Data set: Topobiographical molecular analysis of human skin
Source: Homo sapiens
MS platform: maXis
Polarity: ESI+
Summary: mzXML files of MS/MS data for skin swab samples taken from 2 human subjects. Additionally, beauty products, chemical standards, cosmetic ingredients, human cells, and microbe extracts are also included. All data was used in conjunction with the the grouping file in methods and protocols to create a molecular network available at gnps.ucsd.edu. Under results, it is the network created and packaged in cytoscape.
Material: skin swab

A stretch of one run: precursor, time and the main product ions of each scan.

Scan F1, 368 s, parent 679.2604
strong (>30%): 337.1024 365.1364 366.1379
medium (5-30%): 93.0704 127.1096 135.1220 136.9795 143.1104 163.0718 191.1048 197.1014 257.1807 313.2171 324.7640 331.2090 337.2425 338.1041 339.1107 339.1803 347.1878 355.2312 355.8085 367.2242 513.7742 549.1807 597.3770 643.3674 646.7101

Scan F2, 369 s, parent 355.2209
strong (>30%): 107.0709
medium (5-30%): 89.0580 90.0703 99.1191 113.1352 123.1157 150.9542 169.1969 187.0319 188.0226 191.0855 254.2509 256.2505 275.1573 275.2574 295.2252 296.2879 311.3339 313.2979 319.3302 323.1430 327.2984 331.3034 337.2643 338.3130 352.2099 353.2080 353.2687

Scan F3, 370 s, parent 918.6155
strong (>30%): 227.1992 247.9344 299.9257 321.9315 453.9510 565.9624 677.9773 789.9916 790.9991
medium (5-30%): 248.9183 250.9114 256.9705 267.0133 319.9326 320.9182 341.9286 342.9178 431.9456 433.9398 451.9516 454.9348 543.9621 545.9582 566.9472 657.9748 678.9739 901.6102 902.5798

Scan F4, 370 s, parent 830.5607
strong (>30%): 227.2009
medium (5-30%): 108.0898 133.0866 134.1024 143.1032 177.1111 189.0435 215.1043 227.0870 228.2045 251.8585 261.1237 277.0303 277.1495 287.1847 335.1718 349.1904 415.2525 433.1599 449.3025 458.3619 491.7226 535.1082 540.4332 681.4175 813.5228 814.5287 815.5157

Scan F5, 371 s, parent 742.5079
strong (>30%): 227.2017
medium (5-30%): 109.1486 156.0007 169.1598 184.0687 217.1121 223.1560 227.2464 228.2028 263.2031 265.1711 268.0310 281.8458 293.0020 297.2508 313.1993 321.1695 365.1429 379.2419 383.7502 393.2124 399.1776 447.2733 481.3425 485.2937 626.4102 725.4690 738.3823

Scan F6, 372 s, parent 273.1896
strong (>30%): 182.1088 197.1335 225.1265 240.1509 255.1734 256.1782
medium (5-30%): 94.0742 97.1006 109.1013 112.1221 116.0655 121.0988 128.0633 137.1351 142.0802 155.0824 157.1001 161.1290 167.0859 169.1007 183.1148 189.1773 198.1366 207.2118 210.1029 211.1109 235.2032 271.2772

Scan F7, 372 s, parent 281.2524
strong (>30%): 97.0998 109.0996 111.1153 165.1263 189.1639 219.2093 245.2240 263.2411
medium (5-30%): 93.0684 95.0874 127.0780 129.0869 133.1026 135.1228 141.0934 149.1325 151.1123 153.1299 161.1360 165.1648 169.1183 175.1408 187.0259 187.1048 188.8766 193.1558 207.2116 237.2198

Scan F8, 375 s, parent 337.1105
strong (>30%): 97.9685 109.1009 151.0951 197.0204 261.1013 283.1191 299.0636 311.1270 311.1902 314.1291 319.2897 321.2766

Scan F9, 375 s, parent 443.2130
strong (>30%): 123.1157 132.0818 149.0259 151.0129 165.0683 175.0569 195.0719 227.1267 247.1417 260.0582 307.1909 361.2597 363.2483 400.1114 411.7031 433.3030 441.2632

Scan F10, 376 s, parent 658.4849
strong (>30%): 227.2004 228.2036 641.4439
medium (5-30%): 111.0805 117.0896 122.1031 133.0818 135.1128 173.0817 177.1120 218.0242 226.7612 228.2546 243.1542 261.1269 279.2452 283.2663 319.2792 337.1065 365.1415 383.2030 456.2361 495.1572 540.2900 553.3865 598.2617 642.4523 656.4911

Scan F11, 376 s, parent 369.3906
strong (>30%): 324.3292 325.3306
medium (5-30%): 95.0894 105.0727 121.1012 171.1048 182.1024 228.1946 268.2720 301.1465 309.1943 316.9968 327.2005 328.1982 343.1794 345.2127 364.2167 367.1084 367.2394

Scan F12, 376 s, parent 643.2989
strong (>30%): 365.1367
medium (5-30%): 119.0880 143.1104 145.0984 149.0210 173.1366 177.1133 227.2002 240.1316 255.2260 264.2396 287.0701 301.1486 319.2192 335.7654 349.1533 353.9022 366.1418 367.1175 375.1799 416.2375 423.2111 443.3927 575.3813 620.0575 636.9451 637.9376 641.4208
